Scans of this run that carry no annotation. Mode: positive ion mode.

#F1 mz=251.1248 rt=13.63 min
81.072  60 | 84.959  54 | 95.088  86 | 114.985  69 | 126.921  57 | 147.083  81 | 149.098  100 | 180.087  53 | 191.107  60 | 231.901  77

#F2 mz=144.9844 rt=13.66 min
71.050  45 | 84.959  100 | 85.963  63 | 88.930  41 | 98.987  18 | 109.099  51 | 110.968  67 | 116.961  45 | 127.006  25 | 127.036  26

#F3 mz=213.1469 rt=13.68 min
57.032  5 | 157.085  3 | 180.956  10 | 183.009  7 | 194.925  3 | 195.042  8 | 195.142  3 | 195.168  3 | 208.929  6 | 213.147  100

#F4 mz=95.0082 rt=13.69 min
64.996  8 | 65.004  3 | 75.001  5 | 77.000  12 | 80.971  9 | 92.994  12 | 93.022  1 | 95.008  100

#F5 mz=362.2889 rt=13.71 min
81.069  3 | 114.071  3 | 256.262  16 | 274.272  7 | 282.260  43 | 299.047  4 | 300.270  9 | 304.853  3 | 318.283  12 | 362.290  100

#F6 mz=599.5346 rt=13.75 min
282.261  100 | 283.262  8 | 300.272  12 | 301.268  2 | 326.272  5 | 386.248  3 | 436.130  3 | 519.255  3 | 581.520  6 | 582.529  3

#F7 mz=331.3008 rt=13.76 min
113.096  2 | 171.113  4 | 263.060  5 | 284.862  7 | 298.904  4 | 298.952  8 | 299.890  2 | 312.854  9 | 312.970  2 | 331.301  100

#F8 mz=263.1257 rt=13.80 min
84.960  100 | 85.965  58 | 135.115  29 | 141.982  35 | 156.892  31 | 184.903  47 | 198.938  60 | 230.977  45 | 244.920  30 | 247.006  36

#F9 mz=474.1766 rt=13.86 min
85.027  100 | 99.081  35 | 105.069  64 | 106.072  24 | 150.972  33 | 294.916  58 | 335.779  28 | 393.018  49 | 393.262  22 | 430.118  22

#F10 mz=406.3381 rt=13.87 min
132.099  13 | 221.057  14 | 256.264  42 | 282.262  14 | 300.289  100 | 301.292  13 | 338.242  13 | 344.312  91 | 362.305  15 | 388.313  11

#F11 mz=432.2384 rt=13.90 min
55.052  8 | 77.004  6 | 99.042  10 | 105.070  100 | 119.084  11 | 121.063  14 | 129.053  7 | 231.171  10 | 365.100  7 | 396.928  6

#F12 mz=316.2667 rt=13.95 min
147.116  1 | 263.198  2 | 280.933  2 | 282.941  1 | 284.889  2 | 285.037  2 | 297.890  2 | 299.025  3 | 299.160  15 | 316.268  100

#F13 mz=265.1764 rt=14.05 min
121.063  7 | 206.893  4 | 219.010  5 | 232.919  5 | 233.033  6 | 233.064  4 | 233.915  5 | 246.938  5 | 255.872  4 | 265.178  100

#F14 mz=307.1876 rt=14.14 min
67.055  10 | 99.061  11 | 135.115  14 | 160.993  13 | 167.106  11 | 189.127  11 | 249.179  34 | 254.866  16 | 289.161  11 | 307.188  100

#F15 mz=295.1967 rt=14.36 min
129.126  70 | 201.161  47 | 230.888  44 | 249.000  64 | 262.918  52 | 262.961  43 | 263.000  48 | 277.032  56 | 277.174  78 | 289.792  100

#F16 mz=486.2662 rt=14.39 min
88.981  6 | 119.085  100 | 120.089  9 | 135.078  18 | 231.211  7 | 240.229  6 | 275.093  6 | 307.128  7 | 394.099  7 | 441.204  15

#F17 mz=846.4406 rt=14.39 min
86.092  4 | 119.086  96 | 135.080  25 | 166.082  4 | 279.131  3 | 281.140  18 | 397.199  6 | 415.211  100 | 416.211  6 | 416.232  4

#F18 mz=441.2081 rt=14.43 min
57.068  4 | 73.026  3 | 91.054  6 | 107.050  3 | 119.085  100 | 123.079  4 | 135.079  10 | 155.049  4 | 235.103  3 | 441.205  11

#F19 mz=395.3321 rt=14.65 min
93.071  58 | 99.064  97 | 111.080  100 | 164.931  57 | 179.108  55 | 219.131  73 | 227.043  67 | 232.172  65 | 304.982  70 | 316.966  58

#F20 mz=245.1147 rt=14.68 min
61.039  100 | 83.086  65 | 94.071  32 | 95.088  31 | 96.090  44 | 110.105  62 | 139.114  53 | 213.023  37 | 226.904  28 | 245.112  65

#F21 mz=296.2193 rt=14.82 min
69.067  8 | 81.016  4 | 83.049  15 | 142.094  11 | 163.145  7 | 197.966  10 | 233.188  8 | 250.940  6 | 264.187  20 | 296.219  100

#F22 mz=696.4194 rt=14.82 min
185.089  3 | 187.102  2 | 278.207  13 | 309.205  10 | 310.205  7 | 310.236  100 | 311.239  3 | 377.079  3 | 409.174  42 | 410.179  7

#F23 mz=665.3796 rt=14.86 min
80.947  3 | 191.997  6 | 278.209  6 | 279.195  27 | 280.191  3 | 409.175  100 | 410.179  14 | 435.165  4 | 500.077  3 | 665.387  4

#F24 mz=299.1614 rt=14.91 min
109.100  50 | 133.065  22 | 157.098  24 | 196.954  27 | 225.139  20 | 232.950  27 | 266.962  29 | 267.128  28 | 267.164  33 | 299.162  100

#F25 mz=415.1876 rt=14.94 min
119.084  5 | 263.126  11 | 281.135  14 | 351.127  3 | 383.155  100 | 383.261  3 | 397.204  10 | 397.315  10 | 399.019  4 | 401.167  8

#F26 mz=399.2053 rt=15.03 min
319.284  10 | 343.278  7 | 350.955  5 | 366.928  5 | 367.180  12 | 367.262  10 | 381.331  12 | 383.157  15 | 390.417  5 | 399.203  100

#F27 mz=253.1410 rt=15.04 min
55.015  8 | 57.069  56 | 60.051  8 | 81.068  10 | 123.043  28 | 137.058  22 | 157.967  12 | 165.054  100 | 207.069  8 | 221.117  69

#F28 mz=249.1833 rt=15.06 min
56.963  12 | 95.082  14 | 119.084  18 | 133.100  12 | 154.949  12 | 178.961  12 | 203.992  16 | 216.938  11 | 231.176  11 | 249.185  100

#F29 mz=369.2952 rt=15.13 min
83.049  11 | 101.041  6 | 101.057  5 | 117.071  4 | 175.014  6 | 229.117  6 | 313.120  32 | 337.160  6 | 337.195  5 | 369.297  100

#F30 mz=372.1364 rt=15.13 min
57.068  10 | 74.094  11 | 163.148  12 | 239.169  10 | 339.946  5 | 340.790  11 | 355.186  10 | 355.239  5 | 356.063  7 | 372.135  100

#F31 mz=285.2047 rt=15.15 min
69.068  9 | 97.098  11 | 172.992  7 | 220.936  10 | 249.179  6 | 252.943  7 | 252.981  18 | 253.958  8 | 267.194  32 | 285.206  100

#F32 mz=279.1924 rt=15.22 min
57.070  43 | 78.058  31 | 149.023  52 | 167.066  26 | 172.860  25 | 184.115  39 | 214.919  33 | 237.173  25 | 238.864  32 | 279.191  100

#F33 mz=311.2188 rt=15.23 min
73.060  2 | 275.205  2 | 278.892  1 | 278.958  8 | 278.979  5 | 279.048  2 | 279.144  3 | 293.213  3 | 296.062  1 | 311.218  100

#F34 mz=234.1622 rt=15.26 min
111.077  7 | 156.136  5 | 184.107  3 | 198.185  3 | 199.009  8 | 216.179  1 | 217.123  5 | 218.046  4 | 230.938  1 | 234.162  100

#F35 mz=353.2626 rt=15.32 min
57.069  68 | 71.047  23 | 84.958  29 | 200.142  21 | 256.873  23 | 257.000  23 | 291.192  40 | 307.156  26 | 336.987  26 | 353.266  100

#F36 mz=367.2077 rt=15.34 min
156.099  10 | 221.091  12 | 252.868  11 | 303.141  22 | 318.001  8 | 321.219  8 | 335.150  42 | 335.215  20 | 335.265  8 | 367.209  100

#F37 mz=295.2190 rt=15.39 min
182.979  56 | 226.952  47 | 235.171  100 | 239.126  47 | 244.967  60 | 262.911  40 | 277.215  60 | 278.187  67 | 278.212  64 | 279.197  85

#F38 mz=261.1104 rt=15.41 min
69.033  37 | 115.006  29 | 145.101  31 | 166.918  49 | 182.910  37 | 190.162  40 | 197.079  41 | 208.180  48 | 215.082  33 | 261.111  100

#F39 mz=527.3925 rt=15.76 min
85.066  51 | 108.079  62 | 133.084  75 | 159.081  46 | 249.178  100 | 261.109  89 | 301.139  77 | 437.678  53 | 463.103  51 | 527.391  80

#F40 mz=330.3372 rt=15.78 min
71.084  2 | 91.054  22 | 92.055  3 | 95.084  3 | 119.083  1 | 149.024  21 | 149.131  2 | 239.032  2 | 312.322  3 | 330.337  100

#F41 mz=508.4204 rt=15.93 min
99.064  57 | 133.102  48 | 181.027  59 | 226.216  46 | 242.967  52 | 427.271  49 | 458.145  48 | 461.856  44 | 476.352  100 | 508.414  56

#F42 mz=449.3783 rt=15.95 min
57.068  32 | 143.069  13 | 164.967  12 | 178.906  21 | 234.956  12 | 266.070  14 | 399.345  29 | 403.234  16 | 417.222  13 | 449.379  100

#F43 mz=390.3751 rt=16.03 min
120.064  4 | 167.050  4 | 297.079  6 | 298.083  11 | 299.077  8 | 343.814  4 | 353.967  4 | 372.101  6 | 373.324  5 | 390.376  100

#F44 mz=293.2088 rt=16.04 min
96.087  13 | 120.984  15 | 149.022  35 | 151.035  13 | 176.995  16 | 184.053  13 | 205.124  13 | 233.192  14 | 275.202  43 | 293.206  100

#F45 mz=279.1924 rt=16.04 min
57.071  14 | 69.070  3 | 95.084  4 | 115.054  4 | 121.030  3 | 130.065  3 | 149.023  100 | 205.018  5 | 214.915  3 | 279.194  16

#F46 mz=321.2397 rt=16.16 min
107.069  14 | 125.019  20 | 146.980  15 | 167.109  28 | 194.200  18 | 221.054  20 | 258.989  16 | 288.986  12 | 289.045  16 | 321.238  100

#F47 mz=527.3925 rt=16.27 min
177.112  28 | 229.962  38 | 241.952  27 | 347.101  44 | 383.248  26 | 389.199  37 | 415.138  26 | 464.147  29 | 477.286  42 | 527.391  100

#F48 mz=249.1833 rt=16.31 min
81.072  41 | 93.069  19 | 107.088  20 | 109.068  31 | 133.097  44 | 179.104  15 | 184.959  62 | 193.123  100 | 233.151  16 | 249.183  94

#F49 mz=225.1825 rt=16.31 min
57.070  67 | 69.072  50 | 71.050  65 | 95.085  48 | 107.084  78 | 137.098  48 | 141.090  54 | 162.911  57 | 174.966  100 | 209.029  76

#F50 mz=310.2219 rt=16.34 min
57.070  55 | 69.068  17 | 107.049  96 | 135.047  18 | 149.059  65 | 155.143  14 | 181.084  100 | 196.059  12 | 199.893  15 | 265.138  18

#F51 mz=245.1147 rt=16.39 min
57.069  37 | 96.090  52 | 105.067  100 | 106.972  44 | 111.043  40 | 121.063  46 | 183.013  84 | 197.031  33 | 198.912  58 | 212.872  36

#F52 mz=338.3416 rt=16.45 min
125.018  4 | 227.127  2 | 279.024  2 | 279.152  3 | 303.299  2 | 305.925  2 | 307.036  2 | 307.146  2 | 322.182  3 | 338.340  100

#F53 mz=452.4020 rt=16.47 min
57.032  21 | 76.997  19 | 83.084  20 | 89.060  100 | 125.129  25 | 133.085  64 | 239.148  56 | 295.224  19 | 420.403  52 | 434.379  18

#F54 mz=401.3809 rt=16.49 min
185.116  2 | 338.073  1 | 369.232  4 | 369.284  4 | 369.355  17 | 384.283  11 | 385.183  2 | 385.285  2 | 387.362  2 | 401.380  100

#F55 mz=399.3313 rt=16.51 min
60.081  95 | 335.243  59 | 366.915  31 | 367.161  100 | 367.255  65 | 367.838  36 | 380.894  32 | 382.300  37 | 383.276  100 | 383.770  80

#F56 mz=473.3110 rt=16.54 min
57.068  10 | 103.055  14 | 326.928  13 | 371.227  9 | 393.018  13 | 399.212  10 | 423.308  23 | 441.325  23 | 455.257  11 | 473.311  100

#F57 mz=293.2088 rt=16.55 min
55.054  26 | 67.053  40 | 81.031  38 | 95.083  27 | 171.077  30 | 179.012  31 | 191.103  20 | 199.058  33 | 228.988  26 | 293.206  100

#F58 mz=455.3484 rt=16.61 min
78.984  56 | 88.977  45 | 115.057  67 | 128.998  58 | 144.082  47 | 200.085  48 | 213.089  50 | 319.184  57 | 343.323  56 | 423.327  100

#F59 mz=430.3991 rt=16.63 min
58.064  19 | 72.089  9 | 89.057  7 | 133.069  11 | 311.294  93 | 329.286  8 | 374.305  11 | 374.348  16 | 398.379  19 | 430.403  100

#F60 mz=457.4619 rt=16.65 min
369.343  3 | 401.272  2 | 411.295  2 | 425.132  2 | 426.228  1 | 439.419  3 | 440.384  2 | 448.308  3 | 448.539  3 | 457.463  100

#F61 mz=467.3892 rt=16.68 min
58.063  4 | 435.238  2 | 435.856  3 | 436.139  2 | 449.329  2 | 449.434  2 | 450.396  2 | 451.319  2 | 451.348  6 | 467.389  100

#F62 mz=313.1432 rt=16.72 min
71.030  3 | 85.047  6 | 91.054  100 | 99.064  3 | 99.078  3 | 103.021  3 | 137.061  5 | 149.021  31 | 251.199  3 | 267.165  3

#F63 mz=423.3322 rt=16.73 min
333.301  10 | 350.943  6 | 367.341  19 | 372.338  5 | 391.209  6 | 391.234  6 | 392.317  4 | 407.892  5 | 412.685  7 | 423.328  100

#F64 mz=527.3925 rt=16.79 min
134.065  16 | 143.142  13 | 405.302  9 | 415.333  19 | 467.270  13 | 468.315  9 | 491.295  6 | 495.330  11 | 509.367  10 | 527.393  100

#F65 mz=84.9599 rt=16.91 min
56.942  12 | 56.965  14 | 67.054  8 | 84.959  100

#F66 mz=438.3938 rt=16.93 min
57.070  9 | 135.046  8 | 151.039  9 | 151.096  10 | 403.246  17 | 406.117  7 | 406.314  100 | 420.372  9 | 421.166  13 | 421.352  22

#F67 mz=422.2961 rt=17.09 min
127.113  4 | 315.274  5 | 332.300  24 | 366.274  4 | 366.324  3 | 367.340  3 | 371.332  20 | 390.125  2 | 405.263  3 | 422.297  100

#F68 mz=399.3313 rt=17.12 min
60.054  38 | 60.079  100 | 62.086  38 | 155.108  54 | 329.292  31 | 339.347  43 | 367.215  45 | 367.247  38 | 381.313  39 | 382.801  34

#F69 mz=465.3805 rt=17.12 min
322.236  2 | 415.940  3 | 433.133  10 | 433.199  2 | 433.260  4 | 434.137  3 | 436.211  4 | 447.331  11 | 459.370  2 | 465.376  100

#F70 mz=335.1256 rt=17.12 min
86.962  22 | 95.085  14 | 111.080  9 | 151.110  9 | 175.146  22 | 196.886  17 | 205.119  11 | 252.876  21 | 266.206  11 | 335.126  100

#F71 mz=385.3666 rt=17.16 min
133.068  33 | 297.293  22 | 329.285  100 | 338.857  25 | 352.885  16 | 353.323  15 | 353.358  41 | 367.224  19 | 367.314  26 | 369.786  27

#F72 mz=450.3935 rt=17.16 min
55.051  38 | 149.067  52 | 283.177  57 | 378.324  33 | 418.218  24 | 418.920  35 | 419.256  44 | 432.203  42 | 432.362  100 | 433.389  40

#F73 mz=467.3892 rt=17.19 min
337.314  2 | 400.390  1 | 435.213  3 | 449.184  3 | 449.331  2 | 450.862  5 | 451.321  1 | 451.347  4 | 451.846  2 | 467.388  100

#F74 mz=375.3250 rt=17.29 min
71.085  2 | 91.021  14 | 132.047  3 | 147.080  2 | 279.217  100 | 280.216  3 | 295.194  2 | 297.222  2 | 311.167  18 | 375.321  3

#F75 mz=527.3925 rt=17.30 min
133.083  34 | 139.020  21 | 178.951  17 | 211.200  16 | 227.988  22 | 273.189  32 | 327.206  32 | 463.149  24 | 495.364  25 | 527.392  100

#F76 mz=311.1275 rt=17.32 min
57.068  18 | 85.099  9 | 135.044  31 | 142.939  100 | 167.017  15 | 176.024  9 | 223.086  9 | 279.217  36 | 309.150  14 | 311.124  32

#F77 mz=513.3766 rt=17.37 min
89.060  100 | 90.063  73 | 133.089  63 | 134.090  51 | 159.056  42 | 177.111  46 | 266.169  37 | 328.202  41 | 363.129  43 | 513.377  80

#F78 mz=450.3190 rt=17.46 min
249.067  1 | 292.184  1 | 329.290  1 | 378.324  5 | 395.314  1 | 418.249  1 | 419.105  1 | 419.866  1 | 447.736  1 | 450.320  100

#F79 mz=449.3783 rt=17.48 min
68.976  33 | 86.094  8 | 89.057  10 | 123.122  10 | 177.032  6 | 321.257  14 | 358.309  10 | 361.251  6 | 377.317  13 | 449.377  100

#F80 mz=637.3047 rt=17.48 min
147.116  4 | 197.075  4 | 337.018  7 | 393.086  15 | 469.113  8 | 525.179  30 | 572.907  3 | 581.243  100 | 582.247  6 | 637.308  45

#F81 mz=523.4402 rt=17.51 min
110.023  22 | 122.984  42 | 138.988  79 | 195.049  95 | 196.049  73 | 211.095  27 | 391.263  27 | 392.270  100 | 427.818  36 | 491.408  36

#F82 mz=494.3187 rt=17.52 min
135.049  2 | 301.258  3 | 445.121  5 | 462.350  7 | 476.364  3 | 477.145  3 | 477.295  8 | 477.363  2 | 478.387  2 | 494.319  100

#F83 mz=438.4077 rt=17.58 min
203.103  2 | 239.149  1 | 340.291  2 | 363.730  4 | 405.988  2 | 406.306  1 | 412.801  1 | 421.185  1 | 421.350  4 | 438.412  100

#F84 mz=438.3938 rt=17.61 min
133.087  22 | 203.109  21 | 239.145  82 | 335.129  22 | 348.306  43 | 402.169  28 | 406.318  55 | 406.677  11 | 406.887  21 | 421.351  100

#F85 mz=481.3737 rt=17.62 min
157.027  1 | 425.303  1 | 449.104  2 | 449.178  2 | 449.339  8 | 450.110  1 | 463.357  5 | 465.338  1 | 465.854  3 | 481.370  100

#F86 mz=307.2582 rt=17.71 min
57.068  86 | 89.060  62 | 90.063  25 | 108.073  100 | 151.973  28 | 159.031  36 | 184.988  35 | 214.917  27 | 243.928  33 | 260.905  36

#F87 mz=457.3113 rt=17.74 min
265.248  31 | 411.118  25 | 411.287  18 | 424.947  17 | 425.349  15 | 434.774  24 | 438.409  14 | 439.416  100 | 441.749  26 | 441.785  15

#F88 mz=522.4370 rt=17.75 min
108.976  13 | 138.987  64 | 195.049  100 | 283.283  34 | 346.161  10 | 391.269  81 | 409.287  10 | 426.207  13 | 490.416  11 | 504.456  17

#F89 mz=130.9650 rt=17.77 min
83.985  2 | 84.960  100 | 84.988  2 | 86.973  5 | 91.964  3 | 99.933  15 | 118.944  5 | 120.961  4 | 130.963  28

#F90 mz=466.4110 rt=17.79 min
58.065  53 | 284.176  70 | 370.147  36 | 419.115  31 | 434.889  34 | 435.282  35 | 446.807  31 | 448.326  45 | 450.870  100 | 451.346  40

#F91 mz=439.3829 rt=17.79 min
239.147  3 | 375.223  3 | 407.184  5 | 407.257  5 | 407.312  8 | 421.111  3 | 421.349  3 | 422.359  7 | 423.378  2 | 439.382  100

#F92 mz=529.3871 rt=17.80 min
57.068  56 | 119.051  58 | 133.088  58 | 140.023  100 | 259.161  53 | 319.111  59 | 361.286  55 | 441.260  100 | 497.375  54 | 498.036  48

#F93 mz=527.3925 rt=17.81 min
89.061  100 | 90.061  28 | 133.086  56 | 189.979  22 | 327.200  23 | 328.205  21 | 451.982  19 | 482.821  13 | 495.375  19 | 527.390  51

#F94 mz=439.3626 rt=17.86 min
103.038  21 | 187.116  30 | 239.149  25 | 265.174  20 | 370.088  35 | 405.134  28 | 407.178  52 | 407.312  100 | 407.809  57 | 423.095  17

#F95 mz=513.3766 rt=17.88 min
89.060  29 | 142.040  29 | 155.001  34 | 167.176  14 | 313.023  23 | 354.182  20 | 436.302  11 | 489.725  27 | 490.310  41 | 513.372  100

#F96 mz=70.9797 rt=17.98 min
52.546  3 | 52.937  1 | 68.964  7 | 70.980  100

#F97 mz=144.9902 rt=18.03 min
58.943  20 | 60.937  11 | 68.975  12 | 76.037  15 | 84.960  100 | 96.938  15 | 98.987  13 | 109.962  12 | 115.019  13 | 118.035  12

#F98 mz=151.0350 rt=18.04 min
84.960  27 | 86.962  45 | 103.943  5 | 114.988  9 | 116.986  6 | 118.985  55 | 120.934  5 | 133.024  18 | 134.951  18 | 151.035  100

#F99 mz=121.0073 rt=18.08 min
59.007  63 | 72.988  38 | 75.003  51 | 88.906  22 | 88.953  100 | 88.983  34 | 89.018  37 | 90.994  34 | 92.900  46 | 92.978  15

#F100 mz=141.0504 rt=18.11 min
59.006  7 | 64.936  17 | 76.928  23 | 76.998  32 | 79.013  100 | 89.019  19 | 95.013  5 | 95.085  6 | 96.923  5 | 109.024  45

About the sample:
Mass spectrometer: 6545 Q-TOF LC/MS
Run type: blank
Study: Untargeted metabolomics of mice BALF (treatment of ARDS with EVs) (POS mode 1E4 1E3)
